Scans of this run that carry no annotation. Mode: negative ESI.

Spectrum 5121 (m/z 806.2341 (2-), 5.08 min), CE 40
50-100% at m/z 756.226,806.232,646.197.
10-50% at m/z 219.487,383.118,756.731,221.065,747.222,565.171,545.171,117.018,113.023,161.045,646.698,179.055,696.205,515.163,707.227.

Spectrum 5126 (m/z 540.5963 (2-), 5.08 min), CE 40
50-100% at m/z 217.667,100.003,144.029.
10-50% at m/z 148.062,78.958,937.179,111.019,96.968,540.597,459.682,303.446,128.034.
0-10% at m/z 609.155,431.014,452.161,167.700,704.835,134.045.

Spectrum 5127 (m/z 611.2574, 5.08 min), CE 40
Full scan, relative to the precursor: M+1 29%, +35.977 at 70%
50-100% at m/z 611.263.
10-50% at m/z 154.061,78.958,127.050,110.071,93.045,129.842,559.438,70.943,169.002,477.871,430.320,142.066.
0-10% at m/z 100.931.

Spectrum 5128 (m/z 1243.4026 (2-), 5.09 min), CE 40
50-100% at m/z 1243.403,1224.928.
10-50% at m/z 1225.421,1069.325,1069.822,218.462,280.044,1224.444,1204.939,1205.436,214.071,1070.329.
0-10% at m/z 577.058,296.009,216.049,1225.921,887.263,1205.923.

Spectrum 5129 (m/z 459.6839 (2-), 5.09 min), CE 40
50-100% at m/z 459.682.
10-50% at m/z 218.441,78.958.
0-10% at m/z 218.489,100.039,224.803,128.034,466.640,632.519,224.781,600.010.

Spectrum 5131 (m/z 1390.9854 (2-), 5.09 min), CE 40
50-100% at m/z 1213.440,1213.931.
10-50% at m/z 218.945,1214.412,214.071.
0-10% at m/z 216.051,300.073,198.039,1224.937,2301.751,1518.049,2079.038,2188.595.

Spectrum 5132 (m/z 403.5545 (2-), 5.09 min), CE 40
50-100% at m/z 78.958.
10-50% at m/z 134.046,219.065,403.555.
0-10% at m/z 158.924,267.232,728.155,382.551,96.968,211.001,336.027,272.958,399.095,357.085,339.077,174.980,575.695,293.176.

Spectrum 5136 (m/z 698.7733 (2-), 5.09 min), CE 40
50-100% at m/z 698.773.
10-50% at m/z 100.039.
0-10% at m/z 371.156,128.033,127.050,303.450,184.060,689.768,690.275,142.050,260.125,274.090,548.208,282.109,665.274,1117.606,102.363,395.238.

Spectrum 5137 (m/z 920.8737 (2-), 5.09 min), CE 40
50-100% at m/z 920.865,660.273,128.034,371.156.
10-50% at m/z 282.109,548.209,238.119,202.071,902.366,260.125,389.167,216.134,171.076,405.151,661.274,189.087,129.065,127.050.

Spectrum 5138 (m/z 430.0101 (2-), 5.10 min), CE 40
50-100% at m/z 78.958.
10-50% at m/z 218.375.
0-10% at m/z 382.548,204.052,134.046,781.064,542.415,194.564,120.639,149.116,545.142,68.211,109.148.

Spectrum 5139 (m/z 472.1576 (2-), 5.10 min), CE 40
50-100% at m/z 217.553,472.156.
10-50% at m/z 303.436,300.111,128.035,204.052.
0-10% at m/z 639.011,487.247,155.358,785.546,385.162,78.958,154.178,404.160,306.718,72.471,330.348.

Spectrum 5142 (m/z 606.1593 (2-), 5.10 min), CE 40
50-100% at m/z 606.154.
10-50% at m/z 158.924,219.155,219.182,402.996,96.968,128.034,154.050,111.019,449.934,85.919,475.861.
0-10% at m/z 84.551,84.466.

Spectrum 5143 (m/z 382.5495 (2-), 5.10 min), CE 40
50-100% at m/z 134.046,78.958.
10-50% at m/z 206.068,219.447,115.002,219.474,162.078.
0-10% at m/z 382.552,266.091,71.013,315.025,158.925,150.041,556.237,96.969,200.223,250.057,578.337.

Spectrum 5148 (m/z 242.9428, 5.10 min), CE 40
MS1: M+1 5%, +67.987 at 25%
50-100% at m/z 174.955,146.960.
10-50% at m/z 118.965.
0-10% at m/z 128.996,135.005,105.893,234.250.

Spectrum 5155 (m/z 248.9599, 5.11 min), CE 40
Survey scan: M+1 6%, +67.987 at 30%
50-100% at m/z 112.984.
0-10% at m/z 145.009,228.992,165.015,101.019,144.990,185.022,116.995,164.996,208.984,128.075,97.009.

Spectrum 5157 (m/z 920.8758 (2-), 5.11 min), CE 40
50-100% at m/z 920.865,660.273,128.034,371.156.
10-50% at m/z 282.109,548.210,238.119,202.072,260.125,902.364,389.168,171.077,405.151,661.275,129.066,300.120,216.134,127.050.

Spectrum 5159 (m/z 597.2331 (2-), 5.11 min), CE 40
50-100% at m/z 597.236,217.579.
10-50% at m/z 89.023,128.034,100.039.
0-10% at m/z 88.039,371.155,932.568,303.444,202.072,459.495,238.119,477.172,274.092,1168.715,279.059,228.044,98.025.

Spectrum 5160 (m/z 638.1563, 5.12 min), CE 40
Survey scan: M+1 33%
50-100% at m/z 538.139,218.848,168.027.
10-50% at m/z 128.034,638.158,297.071,194.006,277.055,78.958,259.044,521.811,88.039,323.049,574.722,87.032.

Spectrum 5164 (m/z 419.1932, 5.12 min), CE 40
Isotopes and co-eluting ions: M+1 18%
50-100% at m/z 218.078,419.198.
10-50% at m/z 78.958,218.104,88.039,180.065,237.135,370.841,156.114.
0-10% at m/z 88.881.

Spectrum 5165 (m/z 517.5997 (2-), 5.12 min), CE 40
50-100% at m/z 111.019,78.958,110.035,438.077,303.446,128.034,695.875.
10-50% at m/z 451.064,695.750,211.002,218.047,96.968,880.119,134.046,132.431,565.731,160.026,199.280.

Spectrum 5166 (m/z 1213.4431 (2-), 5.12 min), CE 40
50-100% at m/z 1213.430.
10-50% at m/z 214.071.
0-10% at m/z 216.050,300.072,198.040,1113.918,1204.933,1204.439,1114.413,258.061,215.074,186.076,318.082,1119.896,1205.431,303.346,303.471,1176.939.

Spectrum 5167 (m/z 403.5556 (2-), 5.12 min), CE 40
50-100% at m/z 78.958.
10-50% at m/z 134.046,403.556.
0-10% at m/z 158.924,96.968,728.151,382.550,336.028,211.001,339.079,272.957,174.979,381.088,357.089,408.013,315.022.

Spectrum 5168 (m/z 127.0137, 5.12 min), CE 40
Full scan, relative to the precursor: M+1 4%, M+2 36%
50-100% at m/z 127.014.
10-50% at m/z 86.024.
0-10% at m/z 100.039,85.028,107.936.

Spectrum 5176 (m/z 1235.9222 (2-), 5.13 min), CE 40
50-100% at m/z 1235.923.
10-50% at m/z 280.043.
0-10% at m/z 214.071,688.220,543.086,1141.878,221.006,1142.366,1091.350,887.258,219.881,670.208,1091.853,177.016,216.050,1226.424,561.097,418.036.

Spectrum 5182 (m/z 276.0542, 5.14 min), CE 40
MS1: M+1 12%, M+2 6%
50-100% at m/z 220.139,166.050.
10-50% at m/z 220.113,200.038,181.896,276.053,138.055,229.872,62.940,179.030.

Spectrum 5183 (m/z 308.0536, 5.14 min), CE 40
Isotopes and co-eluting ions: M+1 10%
50-100% at m/z 78.958,171.005.
10-50% at m/z 218.831,308.053.
0-10% at m/z 176.056,87.007,135.029,96.968,60.899,177.041,94.964,86.912.

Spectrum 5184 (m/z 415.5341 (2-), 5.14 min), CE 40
50-100% at m/z 78.958.
0-10% at m/z 224.788,348.154,218.850,450.812,752.115,154.126,331.848,64.130,123.109,60.147,90.929,65.510.

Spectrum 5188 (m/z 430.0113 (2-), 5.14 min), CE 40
50-100% at m/z 78.958.
0-10% at m/z 781.068,230.855,219.732,134.046,284.903,214.860.

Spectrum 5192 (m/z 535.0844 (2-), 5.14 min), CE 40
50-100% at m/z 78.958.
10-50% at m/z 535.086,128.034,221.640,134.046,158.924.
0-10% at m/z 221.665,96.969,974.857,408.012,143.045,272.957,149.953,128.075,180.458,117.598,168.442,107.276.

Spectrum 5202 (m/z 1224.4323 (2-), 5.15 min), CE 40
50-100% at m/z 1224.416.
10-50% at m/z 214.071.
0-10% at m/z 280.043,688.218,221.006,1131.385,1130.890,216.051,887.264,1215.432,1215.923,449.177,177.016,670.204,186.077,300.072,198.040,258.062.

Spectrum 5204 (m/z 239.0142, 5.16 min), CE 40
50-100% at m/z 102.956,221.239,183.912,181.897,239.016,155.011,135.005.
10-50% at m/z 175.018,130.992,65.083,96.958,114.999,122.876,59.012.

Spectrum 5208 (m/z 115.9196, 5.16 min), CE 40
50-100% at m/z 115.920,99.925.
0-10% at m/z 73.028,74.023,98.023,100.925.

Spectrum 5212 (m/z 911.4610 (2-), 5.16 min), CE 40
50-100% at m/z 911.466.
10-50% at m/z 902.457,902.956,255.109,127.050.
0-10% at m/z 242.114,237.099,903.457,180.113,224.104,472.216,198.088,450.163,220.584,180.077,223.156,468.176,128.034.

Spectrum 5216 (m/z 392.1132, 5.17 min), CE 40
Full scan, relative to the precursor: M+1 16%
50-100% at m/z 277.120.
10-50% at m/z 128.034,211.073,241.063,78.958,392.108,96.968,113.071,210.967,299.052,53.018,171.977,265.986,231.001.

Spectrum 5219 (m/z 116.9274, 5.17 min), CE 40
50-100% at m/z 116.928.
10-50% at m/z 99.925.
0-10% at m/z 73.028,100.925.

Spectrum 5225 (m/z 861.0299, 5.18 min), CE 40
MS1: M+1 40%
50-100% at m/z 324.800,310.821.
10-50% at m/z 292.810,861.031,78.958,230.855,309.814,625.957,541.899,214.860,158.924,284.903.
0-10% at m/z 694.562,819.017,843.021,248.867,694.681,347.900.

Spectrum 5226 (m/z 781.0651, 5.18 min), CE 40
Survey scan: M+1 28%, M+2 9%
50-100% at m/z 78.958,781.064,230.854,214.860.
10-50% at m/z 247.858,245.842,284.903,564.001,479.941,347.899,478.934,271.858,391.993,134.046,248.865.
0-10% at m/z 329.890,694.542,232.872.

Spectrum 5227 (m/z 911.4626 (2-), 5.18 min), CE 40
50-100% at m/z 911.465.
10-50% at m/z 902.456,902.958,255.109.
0-10% at m/z 127.050,242.114,237.099,224.103,472.213,180.113,450.162,198.088,903.456,893.448,222.058,128.034,468.175,238.083.

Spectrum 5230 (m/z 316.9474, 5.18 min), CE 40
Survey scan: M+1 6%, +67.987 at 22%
50-100% at m/z 112.984.
10-50% at m/z 128.995,212.997,169.008,180.973,189.012,214.994.
0-10% at m/z 149.001,164.997,142.858,117.124,220.144,99.926,135.899.

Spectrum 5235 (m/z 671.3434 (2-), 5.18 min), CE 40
50-100% at m/z 671.343.
10-50% at m/z 662.338,662.839,96.008.
0-10% at m/z 127.050,653.826,226.155,649.323,365.194,323.171,640.326,663.338,128.034,255.146,237.135,154.097,382.219,376.193.

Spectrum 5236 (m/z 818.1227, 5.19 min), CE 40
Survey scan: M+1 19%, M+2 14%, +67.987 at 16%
50-100% at m/z 78.958.
10-50% at m/z 134.046,730.108,750.137.
0-10% at m/z 339.080,208.038,631.002,311.186,471.057,645.592,105.923.

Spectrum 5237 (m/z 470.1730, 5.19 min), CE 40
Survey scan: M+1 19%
50-100% at m/z 78.958.
10-50% at m/z 470.171,357.087,96.968.
0-10% at m/z 102.044,175.966,308.127,296.969,221.055,235.150,104.093.

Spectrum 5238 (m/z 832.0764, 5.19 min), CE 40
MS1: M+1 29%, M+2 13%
50-100% at m/z 832.079.
10-50% at m/z 78.958,280.859,694.054,614.004,296.911,315.958,549.953,379.701,257.921,272.951,186.847,191.134,62.943.

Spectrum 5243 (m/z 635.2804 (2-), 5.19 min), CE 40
50-100% at m/z 635.280.
10-50% at m/z 145.061.
0-10% at m/z 620.275,626.274,411.151,127.050,381.141,626.776,128.034,96.008,620.776,260.103,184.072,242.093,841.396,611.268,99.019,201.098.

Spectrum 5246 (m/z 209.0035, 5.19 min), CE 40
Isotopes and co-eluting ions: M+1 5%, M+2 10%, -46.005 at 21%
50-100% at m/z 145.007,125.001,209.006,104.995.
10-50% at m/z 92.995,188.997,121.029,165.017,142.992,180.989.
0-10% at m/z 68.995,87.924,95.012,160.984,75.004,139.002,140.995,143.012.

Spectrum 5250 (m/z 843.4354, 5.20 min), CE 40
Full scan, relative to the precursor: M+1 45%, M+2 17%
50-100% at m/z 843.442.
10-50% at m/z 88.039,825.425,224.793,124.039,671.606,305.879,767.424,133.160,78.946,440.443,78.958,205.199.

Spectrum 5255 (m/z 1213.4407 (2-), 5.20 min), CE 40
50-100% at m/z 1213.443.
10-50% at m/z 214.071.
0-10% at m/z 216.051,300.072,198.040,1204.438,1113.918,1204.929,258.061,1114.418,186.076,215.075,318.082,1119.900,303.346,1176.443,303.472,1020.368.

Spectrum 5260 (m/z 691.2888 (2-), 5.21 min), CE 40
50-100% at m/z 691.292,669.276.
10-50% at m/z 217.562,669.777,154.061,647.263,127.050,668.803,572.317,638.264.
0-10% at m/z 113.035,184.073,153.066,167.045,128.034,119.049,124.039,210.088.

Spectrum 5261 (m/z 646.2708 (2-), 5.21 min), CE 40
50-100% at m/z 646.269,631.264,128.034,631.766.
10-50% at m/z 616.260,637.264,622.258,127.050,637.765,622.761,616.760,145.061,403.125,377.145,381.143,184.072,601.253,146.045.

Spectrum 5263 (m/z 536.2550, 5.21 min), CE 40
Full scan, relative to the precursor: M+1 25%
50-100% at m/z 536.253.
10-50% at m/z 78.958,221.787,164.070,221.762,144.113,128.034,147.044,371.176.
0-10% at m/z 93.018,215.085,203.116,513.976,121.068,287.165.

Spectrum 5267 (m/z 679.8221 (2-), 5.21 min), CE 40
50-100% at m/z 679.821.
10-50% at m/z 670.815,657.811,648.804,128.034,467.273,671.320,649.304,658.307,127.050,354.188.
0-10% at m/z 626.790,130.086,166.097,425.252,550.212,113.034,670.314.

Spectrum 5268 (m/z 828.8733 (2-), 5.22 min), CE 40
50-100% at m/z 828.872.
10-50% at m/z 806.858,154.061,807.360.
0-10% at m/z 144.113,119.049,807.860,784.841,210.088,127.050,167.045,830.389,153.065,128.034,146.060,785.352,184.072,170.092.

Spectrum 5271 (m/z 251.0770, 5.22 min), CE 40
50-100% at m/z 219.845,147.005,88.039.
10-50% at m/z 178.992,116.994,182.987,210.980,231.010,92.995,230.987,167.012,59.013,145.062,70.992,95.005,246.874,186.093.

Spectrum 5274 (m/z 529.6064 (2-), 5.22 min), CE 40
50-100% at m/z 78.958,144.029,100.003,134.046,111.019,915.183.
10-50% at m/z 148.062,211.000,96.968,463.069,450.079,346.055,609.158,303.461.
0-10% at m/z 96.008,916.211,520.225,1037.213.

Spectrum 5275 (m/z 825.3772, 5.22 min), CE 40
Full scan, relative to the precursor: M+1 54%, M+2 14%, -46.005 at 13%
50-100% at m/z 825.381.
10-50% at m/z 207.038,78.958,167.042,127.050,128.034,124.870,270.075,296.984,363.445,284.988,67.984,323.034,421.322.

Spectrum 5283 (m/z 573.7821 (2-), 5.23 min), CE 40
50-100% at m/z 564.776,573.783.
10-50% at m/z 565.275,88.039,96.008,424.183,217.098,327.167,291.146,127.050,224.794,238.119,128.034,705.371,321.157,217.765.
0-10% at m/z 217.808,98.023.

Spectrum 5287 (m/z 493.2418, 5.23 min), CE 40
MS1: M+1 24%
50-100% at m/z 493.243.
10-50% at m/z 78.958,96.008,475.186,206.128,111.019,130.086,296.268,262.156,449.194,441.886,463.276,283.835.

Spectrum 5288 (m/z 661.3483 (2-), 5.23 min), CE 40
50-100% at m/z 639.334.
10-50% at m/z 639.833,127.050,128.034,96.008.
0-10% at m/z 224.103,113.071,226.119,113.034,640.339,303.437,155.080,908.835,124.073,153.066,1122.163,106.700,115.087.

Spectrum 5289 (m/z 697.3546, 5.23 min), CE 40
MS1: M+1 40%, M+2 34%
50-100% at m/z 697.353.
10-50% at m/z 222.124,221.006,113.071,96.008,370.246,242.186,180.078,78.958,185.092,82.029,129.102,71.012,379.376,277.238.

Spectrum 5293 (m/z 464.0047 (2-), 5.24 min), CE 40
50-100% at m/z 267.233.
10-50% at m/z 78.958.
0-10% at m/z 220.625,196.037,140.010,295.264.

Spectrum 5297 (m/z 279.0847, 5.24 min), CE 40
50-100% at m/z 160.025,218.863.
10-50% at m/z 134.046,88.039,218.890,175.001,195.007,100.002,92.994,194.987,126.999,94.993,147.005,154.994,119.049,185.924,124.056,131.123.

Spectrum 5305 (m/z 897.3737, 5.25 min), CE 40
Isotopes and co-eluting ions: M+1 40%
50-100% at m/z 747.277,703.249.
10-50% at m/z 372.131,224.783,224.805,594.633,496.496,606.117,93.045,346.145,78.958.

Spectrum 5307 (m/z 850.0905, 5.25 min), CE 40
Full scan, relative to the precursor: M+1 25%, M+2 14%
50-100% at m/z 832.075.
10-50% at m/z 78.958,280.862,344.688,218.905.
0-10% at m/z 109.945,499.013.

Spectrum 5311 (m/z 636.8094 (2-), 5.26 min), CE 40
50-100% at m/z 636.805.
10-50% at m/z 627.801,628.301,282.193,96.008,88.039,300.203,627.293,605.289,614.292,605.788,127.050,222.126,195.076.
0-10% at m/z 240.135,220.538,354.178,614.791.

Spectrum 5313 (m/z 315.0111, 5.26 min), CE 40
50-100% at m/z 219.223,219.197.
10-50% at m/z 164.997,233.006,116.995,212.998,78.958.

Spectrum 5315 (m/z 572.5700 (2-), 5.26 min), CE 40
50-100% at m/z 572.569.
10-50% at m/z 127.050,221.621,128.034,383.194,88.039,96.008.
0-10% at m/z 130.086,134.046,170.056,116.070,1066.174,204.052,145.061,462.248,165.102,1120.228,98.023.

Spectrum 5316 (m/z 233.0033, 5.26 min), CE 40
50-100% at m/z 233.005.
10-50% at m/z 212.998,192.991,164.926,164.996,190.072,224.801,144.989,136.931,169.008,101.924,129.015,125.002.
0-10% at m/z 68.995.

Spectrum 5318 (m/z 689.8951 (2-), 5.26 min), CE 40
50-100% at m/z 689.904.
10-50% at m/z 596.427,668.335,646.280,645.773,113.034,145.097,127.050,184.072,680.325,693.442,554.294,96.008,303.460,167.045,765.350,128.034,194.129.

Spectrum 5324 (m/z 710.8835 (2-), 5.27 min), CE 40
50-100% at m/z 688.869,689.370.
10-50% at m/z 710.884,127.050,217.564,574.278,228.171.
0-10% at m/z 689.871,155.082,224.104,243.147,128.034,217.591,226.119,225.134,574.779,113.034,483.231.

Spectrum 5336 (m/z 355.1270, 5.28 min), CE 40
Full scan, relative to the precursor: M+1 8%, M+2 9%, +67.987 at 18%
50-100% at m/z 78.958,158.081,140.071,222.087.
10-50% at m/z 222.124,196.038,84.008,140.011,240.136,238.081,314.964,96.968,88.039,82.029,242.199,141.083,51.946.

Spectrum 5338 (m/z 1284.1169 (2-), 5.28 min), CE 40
50-100% at m/z 1284.116.
10-50% at m/z 1275.612,1275.111,646.299,297.156,419.241,1276.106,279.146,408.211.
0-10% at m/z 1266.606,647.307,1266.101,1226.078,201.136,366.188,1225.572,1262.595,1216.575.

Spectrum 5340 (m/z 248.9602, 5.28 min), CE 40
50-100% at m/z 181.050.
10-50% at m/z 112.984,163.039,135.044,217.956,119.049.
0-10% at m/z 203.032,145.009,137.060,101.020,164.996,203.081,72.992,228.992,116.995,118.994,165.015,185.022.

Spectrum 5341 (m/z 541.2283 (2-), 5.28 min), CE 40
50-100% at m/z 541.227,519.214.
10-50% at m/z 497.202,113.034,127.050,221.912,119.049,519.718.
0-10% at m/z 510.211,78.958,176.071,170.092,180.066,128.034,167.046,153.065,356.141,184.108.

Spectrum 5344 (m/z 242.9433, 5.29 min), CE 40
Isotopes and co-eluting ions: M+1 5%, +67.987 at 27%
50-100% at m/z 174.955,146.960.
10-50% at m/z 128.996,118.965.
0-10% at m/z 176.038,68.995,198.999,182.988,223.002,171.007,130.992,202.994,135.007,133.118,179.012,92.995,167.994,158.988.

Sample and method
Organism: Edwardsiella tarda
Mass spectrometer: Agilent 6470A
Preparation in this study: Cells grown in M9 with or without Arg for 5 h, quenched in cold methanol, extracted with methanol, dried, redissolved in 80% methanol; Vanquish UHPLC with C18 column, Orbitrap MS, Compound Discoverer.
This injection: time: 5 h; strain: ATCC 15947; medium: M9 minimal medium; material: Bacterial cells; treatment: control (no arginine)
Project: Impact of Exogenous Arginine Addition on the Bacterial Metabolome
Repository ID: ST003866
